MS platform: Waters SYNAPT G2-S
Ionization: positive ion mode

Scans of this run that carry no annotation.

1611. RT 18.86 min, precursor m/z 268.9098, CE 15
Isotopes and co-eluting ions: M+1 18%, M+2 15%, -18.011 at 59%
strong (>30%): 104.1046 171.8599 212.8894 209.8772 228.8874 207.9294 105.9556 210.8832 183.1153 200.0825

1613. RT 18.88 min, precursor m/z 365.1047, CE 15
strong (>30%): 246.8722 311.8359 291.8336 239.8362 284.8002 197.8366 318.8480 305.0818 248.8286 211.8459 277.8137 144.8663 219.8461 309.8002 310.7909 237.8716 220.0881 204.8325 322.7680 175.0133 151.9086 260.8364 232.8490 256.8159 158.9274 259.7998 209.8747 347.9162

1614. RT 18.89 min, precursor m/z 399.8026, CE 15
strong (>30%): 247.8045 331.8363 326.7993 290.8344 240.8751 337.4062 279.7695 352.8122 301.7978 385.7655 270.8852 213.8529 215.8395 249.9120 265.2029 325.8055 213.8791 214.8617 211.0154 216.9575 299.7937 324.7696 353.2649 218.9536 258.9321 365.8209 370.7721 249.9966

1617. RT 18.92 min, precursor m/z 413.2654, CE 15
strong (>30%): 279.8401 209.9816 307.7804 223.8471 264.8011 313.8073 270.2992 267.8112 212.8672 267.8038 248.9321 413.2691 366.8121 205.8447 267.8203 351.7592 127.0149 268.8773 204.8298 280.8637 301.1346 301.8287 355.7881 356.8104 314.8226 188.8312 262.7885 333.8009

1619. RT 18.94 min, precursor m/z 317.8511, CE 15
strong (>30%): 215.8334 134.0218 200.8649 171.8616 198.8370 193.8544 178.9006 242.9138 252.8924 173.8298 175.8302 234.8959 304.7940 206.8656 247.8312 189.9776 117.0574 125.8292 193.8439 218.1270

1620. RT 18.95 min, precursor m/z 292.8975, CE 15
strong (>30%): 253.8840 209.8707 210.8804 209.9159 255.8867 174.9120 189.8586 248.9915 125.8700 134.9058 178.0390 215.8294
medium (5-30%): 256.8263 186.9323 211.8909

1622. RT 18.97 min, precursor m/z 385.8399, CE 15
strong (>30%): 213.8590 340.7632 283.7890 245.1449 285.7562 260.9600 276.8226 252.9133 342.8435 230.8491 205.8395 302.8246 358.8528 283.8075 324.0248 286.7879 249.8329 300.8427 206.8268 284.8003 340.8434 256.8073 294.8388 350.7786 258.8557 265.8058 271.8415 281.8022

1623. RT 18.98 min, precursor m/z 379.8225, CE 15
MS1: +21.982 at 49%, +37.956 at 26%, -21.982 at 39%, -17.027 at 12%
strong (>30%): 188.8364 264.8438 129.0990 252.8245 228.8167 258.8815 218.9526 259.2962 220.8283 190.8322 254.8461 361.8191 225.8721 262.8758 256.9296 245.8282 331.2801 159.0199 212.8617 269.8546 165.0087 274.8291 320.7991 116.9324 276.7965 184.8885 295.8341 351.0189

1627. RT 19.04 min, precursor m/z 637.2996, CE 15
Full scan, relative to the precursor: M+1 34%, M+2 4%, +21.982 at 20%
strong (>30%): 189.9611 420.7705 191.0410 445.1593 287.9475 386.8393 280.1115 136.0611 513.9797 511.1892 177.9835 392.8116 485.7638 487.6925 362.0479 464.7535 385.7992 473.7251 438.7573 505.2357 542.7422 337.0280 560.7300 582.2318 391.7083 416.8757 489.6729 533.6812

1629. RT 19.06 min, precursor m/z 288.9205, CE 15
strong (>30%): 210.8679 212.8716 194.8630 210.8785 194.8568 270.2451 204.8320 227.8657 252.9002 255.8762 172.8648 128.8752 161.8657 187.8523 212.8400 231.0815 254.0642
medium (5-30%): 182.8724 217.8351 125.9247 213.2579

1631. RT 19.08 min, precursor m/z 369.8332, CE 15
strong (>30%): 305.9835 269.8387 162.0833 238.8785 166.9190 217.8630 330.8463 245.2698 158.9236 158.8712 195.0516 226.9265 236.1349 171.8702 302.8930 192.9336
medium (5-30%): 109.9040 213.8149 287.8510 241.0385 250.8185 271.7888 112.8971 186.0976 294.8299 352.8335 187.8534 234.8703

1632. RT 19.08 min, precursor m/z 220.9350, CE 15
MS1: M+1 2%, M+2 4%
strong (>30%): 201.8139 150.9104 168.9316 186.8705

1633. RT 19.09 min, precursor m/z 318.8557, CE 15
strong (>30%): 213.2223 238.8988 214.8370 262.1229 255.8047 185.8953 124.0142 174.8824 272.1167 134.9595 271.8451 279.8969 258.8986 240.8812 302.8284 208.8996 231.8596 152.0428
medium (5-30%): 194.8379 275.7973 135.0525 229.8652 260.8140 262.8758 279.0882

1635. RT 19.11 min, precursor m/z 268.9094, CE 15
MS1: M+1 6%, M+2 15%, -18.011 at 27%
strong (>30%): 108.9952 150.9172 206.8990 183.9884 187.8493 145.0738 120.0453
medium (5-30%): 154.8952 211.8191 228.9283 210.8820 213.0816 233.8605 132.9087 210.9487 211.8830 180.9406 210.8899 132.9019 179.9493 205.8670 224.8654

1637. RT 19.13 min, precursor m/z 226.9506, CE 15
strong (>30%): 170.5752 112.8971

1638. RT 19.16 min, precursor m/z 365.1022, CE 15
strong (>30%): 158.0010 202.0821 107.0861 157.1049 350.8210 135.1195 266.8358 229.8478 232.8491 278.8055 267.8560 163.1503 307.1171 206.8137 215.0287 239.8444 156.8927 164.9179 250.8557 252.8162 243.7913 283.8095 290.7954 291.8347 204.8278 349.0609

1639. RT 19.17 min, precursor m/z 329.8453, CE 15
strong (>30%): 268.8005 214.9195 287.8549 262.0103 244.8596 131.0844 197.8612 294.8173 157.8444 236.8364 252.8338 267.8465 130.9353 185.8329 212.2361 314.2157 240.8708 260.9024 288.8456 231.8197 287.1322 189.8286 136.9299 186.8419 269.8351 289.8570 194.8806 235.8326

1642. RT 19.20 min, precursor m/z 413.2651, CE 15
strong (>30%): 353.8229 326.7971 327.8138 265.8105 305.7901 352.7994 348.9322 378.8284 374.7715 269.8286 226.8766 205.8429 170.9491 347.8243
medium (5-30%): 309.7976 282.8157 355.7998 356.9857 260.7588 283.8776 260.8539 338.7565 373.7944 251.8162 260.7659 222.8436 264.7976 327.1403

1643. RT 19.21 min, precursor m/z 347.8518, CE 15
strong (>30%): 136.0637 204.8334 266.8377 270.8452 267.8451 167.9219 136.0585 249.8376 204.8418 222.8392 260.8510 286.9506
medium (5-30%): 250.0843 278.7574 204.8606 212.8200 265.0396 264.8407 202.8439 252.8453 185.8369 214.8623 307.8496 156.8893 262.8662 184.8644 233.8130 323.1266

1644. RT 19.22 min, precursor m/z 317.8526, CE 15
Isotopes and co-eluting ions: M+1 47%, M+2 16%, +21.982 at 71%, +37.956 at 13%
strong (>30%): 254.8829 188.9292 193.8636 266.9218 177.9042 143.8926 283.7923 258.8739 234.8485 153.8640 171.8614 255.8662 262.8608 305.2016
medium (5-30%): 167.9945 265.8328 189.8320 204.8313 130.9240 216.8250

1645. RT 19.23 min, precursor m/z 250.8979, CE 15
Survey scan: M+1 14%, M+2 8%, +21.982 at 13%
strong (>30%): 182.8715 144.8695 171.5881

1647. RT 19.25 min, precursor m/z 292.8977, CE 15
strong (>30%): 209.8755 132.9018 154.9902 271.7923 104.0647 185.8775 232.8324 136.9296 199.0372 224.9139 210.8657 224.9212 279.2417 188.8601 192.8674 256.8869 274.8690 137.8784 229.8640
medium (5-30%): 120.0401 204.8305 129.8758 245.8934 135.9132 187.8295 222.8331 254.9397 194.1300

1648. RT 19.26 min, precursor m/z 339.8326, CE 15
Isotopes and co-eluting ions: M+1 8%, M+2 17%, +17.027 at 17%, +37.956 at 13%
strong (>30%): 162.9146 129.9293 132.9057 224.9187 149.0689 206.8958 249.8260 301.7606 201.1504 306.8618 175.0755 282.8047 254.0471 303.7988 321.2102 171.8587 297.8289
medium (5-30%): 199.8326 234.8469 255.2326 306.8053 121.0752 128.9059 168.9800 250.8426 254.8356 116.9312 191.8391

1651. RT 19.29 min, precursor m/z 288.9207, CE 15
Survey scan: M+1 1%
strong (>30%): 192.0784 229.8792 142.0842 212.8770 197.8798 249.8813 195.8864 229.8752 211.8766 212.8640 202.8978 272.8877 258.8566
medium (5-30%): 227.8835 233.0989 178.9807 210.8759 196.8468 245.8910 272.9091 194.8646 230.8956 128.8693 140.9130 172.8616 218.8847

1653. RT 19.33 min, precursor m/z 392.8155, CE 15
strong (>30%): 212.8224 228.8220 326.7749 305.7596 150.0204 278.7981 242.8458 316.7954 349.8343 218.8644 224.8150 254.8527 275.7566 281.7985 258.8352 124.0849 196.9001 203.8453 306.8236 347.8213 354.7686 206.8785 267.8044 269.8143 314.8419 323.1736 268.8107 320.8587

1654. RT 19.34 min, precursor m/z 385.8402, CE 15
strong (>30%): 278.8438 265.8156 274.8636 267.8036 299.8284 195.8895 211.8703 248.8241 351.8681 320.8539 321.8253 264.8358 265.8064 256.8526 185.0354 201.9804 199.8407 283.8091 289.9890 207.2268 288.8615 360.2618 204.8923 230.8352 249.8734 284.7934 290.8777 302.7752

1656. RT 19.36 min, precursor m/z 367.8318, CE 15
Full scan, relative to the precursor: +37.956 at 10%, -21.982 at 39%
strong (>30%): 278.8248 307.0656 237.9258 256.8540 292.3012 133.9832 212.8462 327.8116 264.8013 219.8883 149.0626 190.8750 234.8376 230.8425 284.8409 286.7815 224.9100 248.8183 288.8532 158.0404 175.1203 205.8570 242.8556 303.8515 310.8798 350.3742 311.8320 307.8503

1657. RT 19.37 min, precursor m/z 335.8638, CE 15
strong (>30%): 291.8436 224.9138 317.8505 280.9514 252.8402 163.0861 206.9047 226.8523 235.8267 250.9245 166.9633 193.0973 225.0829 144.9258 204.1080 187.8762 206.8996 189.8454 218.8402 272.8888 198.9079 171.8548 131.8742 227.8041 235.8784 277.8629 188.8391 190.8410

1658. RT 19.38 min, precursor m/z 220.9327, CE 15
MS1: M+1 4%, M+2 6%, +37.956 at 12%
strong (>30%): 124.1895 150.0337 187.8308

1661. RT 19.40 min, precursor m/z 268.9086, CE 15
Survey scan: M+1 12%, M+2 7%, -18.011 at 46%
strong (>30%): 160.9144 180.8921 152.8760 212.8668 226.9112 171.8645 193.8730 208.8270 210.8862 148.8130 210.8790 167.1467
medium (5-30%): 228.8958 152.0045 173.8558 200.9210

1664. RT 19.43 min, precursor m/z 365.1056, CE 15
strong (>30%): 218.8735 358.9355 365.1065 188.8258 278.8629 171.0528 237.8549 322.8810 319.7430 207.8343 105.0477 256.8437 254.8355 257.8551 294.8228 147.1035 324.7903 275.8755 348.2874 252.8196 211.8448 265.8099 289.8384 136.0602 291.8273 315.7344 226.8221 228.8296

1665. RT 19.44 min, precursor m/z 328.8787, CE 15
strong (>30%): 233.8406 287.8522 207.8459 136.9389 184.8518 269.8458 248.8302 200.8355 233.8346 251.8336 290.8622 273.8356 235.8401 271.8392 289.8535 150.9186 148.0619 159.0558 218.8669 234.2753 319.8289 199.8264 194.8836 288.8532 232.8267 282.8640 286.1335 269.8329

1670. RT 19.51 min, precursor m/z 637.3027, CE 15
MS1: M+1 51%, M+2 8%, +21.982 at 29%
strong (>30%): 390.8040 476.7392 318.8466 413.7613 365.8326 365.8082 501.7952 523.7625 526.8709 380.7511 477.7210 489.7379 482.7834 511.4810 298.8091 303.0907 386.7833 444.0608 410.9088 502.6613 370.8764 511.2078 518.2130 574.6476 576.6213 523.7772 423.6793 617.1629

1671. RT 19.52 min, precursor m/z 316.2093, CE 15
strong (>30%): 167.0852 237.8406 116.9313 210.8788 120.9522 186.9429 249.8328 175.8788 196.1588 251.8298 189.1531 200.8482 257.8214 205.8653 209.1337 162.8750 222.8419 306.0410 310.7831 191.8018 230.8112 241.9782 248.8211 278.8249

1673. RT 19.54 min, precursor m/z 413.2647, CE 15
strong (>30%): 265.8146 379.8303 244.8524 355.7995 283.8106 138.8720 357.7651 259.8701 250.8356 322.7709 301.1384 369.8362 376.7473 264.7957 281.7949 306.8540 285.8264 353.8114 210.0323 290.7655 246.0571 309.7902 310.8935 379.8704 202.9662 140.9177 144.9299 270.8349

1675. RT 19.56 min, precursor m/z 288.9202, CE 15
strong (>30%): 212.8741 132.9019 120.8790 118.9344 228.8841 200.8479 251.0049 205.8872 230.8816 206.8973 249.8310 186.8641 272.8586 209.8739 138.0573 204.8702 173.8658 209.8799
medium (5-30%): 200.8410 157.8718 211.8739 229.8712 196.8802 250.8841

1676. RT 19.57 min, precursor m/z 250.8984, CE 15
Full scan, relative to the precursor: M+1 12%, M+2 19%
strong (>30%): 180.9190 151.8677 151.9249 132.9057

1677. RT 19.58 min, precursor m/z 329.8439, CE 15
strong (>30%): 287.8468 289.1219 236.8925 214.9162 257.0137 266.8428 294.8729 139.9811 290.8599 249.8292 232.8319 235.8380 198.1248 272.8418 289.8464 167.9123 168.9590 251.8474 258.8887 295.8296 240.8743 288.8531 192.8509 212.8396 252.8336
medium (5-30%): 132.9023 189.8044 248.8282

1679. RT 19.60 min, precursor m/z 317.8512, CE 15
strong (>30%): 156.1333 189.1064 292.8702 261.8256 254.8881 100.0200 248.8458 290.2893 305.9786 188.9187 207.0702 272.8581 196.8787 212.8410 236.8751 253.8246 108.0284 208.8974 243.0228 263.1770 282.8500 100.9523 155.9087 170.8874 176.8351 228.8411

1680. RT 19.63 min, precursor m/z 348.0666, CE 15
strong (>30%): 204.8333
medium (5-30%): 136.0607 266.8574 205.8349 310.8066 220.8293 247.8195 248.8249 183.9635 109.0500 144.9959 249.8826 157.1789 250.8211 207.0367 229.8542 250.8415 292.8075 134.1173 303.6772 223.0265 267.3109 249.8331 274.9977 291.1934 219.8038 179.9893 210.8738

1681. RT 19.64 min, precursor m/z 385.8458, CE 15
strong (>30%): 136.0654 254.8464 213.1191 311.7998 279.8340 340.7847 326.8477 297.8143 234.9548 309.8016 258.8290 254.8391 221.1215 273.9370 140.9583 281.8021 137.0986 212.8565 252.8823 346.8207 347.8105 270.8469 271.8531 273.0796 368.7821 318.8291 323.8242 289.8270

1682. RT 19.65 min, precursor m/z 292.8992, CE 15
strong (>30%): 152.0590 209.8751 231.9264 247.8272 143.9066 227.8828 192.8759 204.8322 229.8804 273.8519 101.9147 232.0166 265.0536 209.8681 132.8644 259.8984 260.8492
medium (5-30%): 152.9009 118.9200 153.8868 196.8781 218.8963 234.8981 278.8346 145.1011

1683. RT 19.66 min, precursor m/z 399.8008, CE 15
strong (>30%): 347.7486 315.9531 309.8088 238.8897 314.8332 296.8033 258.8839 312.8122 234.8711 279.9268 157.1093 132.9889 292.7964 285.8189 365.8272 340.7823 347.8759 320.7469 337.8787 382.7839 134.0602 268.7985 270.8960 155.0158 196.8853 239.8761 240.8749 249.2868

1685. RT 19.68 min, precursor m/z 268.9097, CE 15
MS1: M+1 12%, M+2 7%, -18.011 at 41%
strong (>30%): 238.1329 197.0256 212.8789 210.8818 209.8689 198.9294 180.9202 229.8604 102.9278 172.8543 178.8381 219.0270 210.8763 192.8698 212.8352 176.9006 111.9677 210.8894 169.8761 202.9798 233.8561 252.9446 253.9723

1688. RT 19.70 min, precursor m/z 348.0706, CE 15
strong (>30%): 204.8330 136.0611 249.8319 136.0658 218.8415
medium (5-30%): 249.8394 311.8400 207.8291 202.8328 293.8257 299.0713 304.0886 158.9025 330.8463 283.8310 295.8183 196.8501 294.8909 306.8628 287.8477 292.8039 132.9019 140.0736 210.1678 251.8265 258.8345 269.3308 315.8402

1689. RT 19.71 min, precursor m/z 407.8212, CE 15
strong (>30%): 264.8012 276.8312 344.8224 137.0645 194.8766 317.0353 345.8218 347.8188 281.8022 295.1314 343.8145 298.8001 326.7973 296.8078 346.3869 335.7943 267.7860 152.9062 187.8141 273.8645 283.7997 362.8445 290.8208 328.8104 393.8734 190.8297 188.9148 259.7708

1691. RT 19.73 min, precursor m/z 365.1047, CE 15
strong (>30%): 289.8381 275.8646 251.1087 190.8526 296.9396 203.8578 204.8304 203.9921 229.8056 300.8365 228.8048 256.8519 214.8391 256.2015 297.1355 297.8480 215.1115 282.8569 163.9384 279.8694 249.1541 306.8456 203.0534 144.8705 283.8021 289.8464 322.8450 156.8872

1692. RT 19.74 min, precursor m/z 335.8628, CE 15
strong (>30%): 206.8997 188.8421 285.1346 189.8670 200.0773 317.8504 322.1477 116.9317 289.8594 116.8873 131.9351 215.7914 121.9875
medium (5-30%): 203.0161 204.8355 224.9082 224.9343 250.8600 169.0878 180.9046 240.8777 275.8501 201.8686 213.2721 207.8452 229.8657 272.8076 234.8632

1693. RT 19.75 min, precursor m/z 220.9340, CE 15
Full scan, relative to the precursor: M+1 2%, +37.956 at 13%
strong (>30%): 120.9529 203.3494 135.9949 122.3150

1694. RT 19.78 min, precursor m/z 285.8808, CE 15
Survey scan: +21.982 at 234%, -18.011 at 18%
strong (>30%): 209.8734
medium (5-30%): 210.8789 208.8905 245.8923 213.8950 225.8818 152.8995 199.8355 132.9048 227.8799 194.0194 212.8695 214.8775 266.9107 150.9097 214.8576 205.8424 210.8677 133.0665 150.0210 196.8511 211.8654 228.9901 128.8913

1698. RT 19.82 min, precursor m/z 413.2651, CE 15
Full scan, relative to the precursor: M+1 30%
strong (>30%): 413.2640 265.8131 144.9283 287.7858 272.8238 264.8010 354.7917 380.7775 381.3993 156.8967 190.9896 356.8050 357.8039 265.0785 311.7583 393.6721
medium (5-30%): 232.8483 301.1389 303.7834 122.9475 334.8097 360.7606 333.7591 396.7812 284.8452 316.8139 327.8124 334.7578
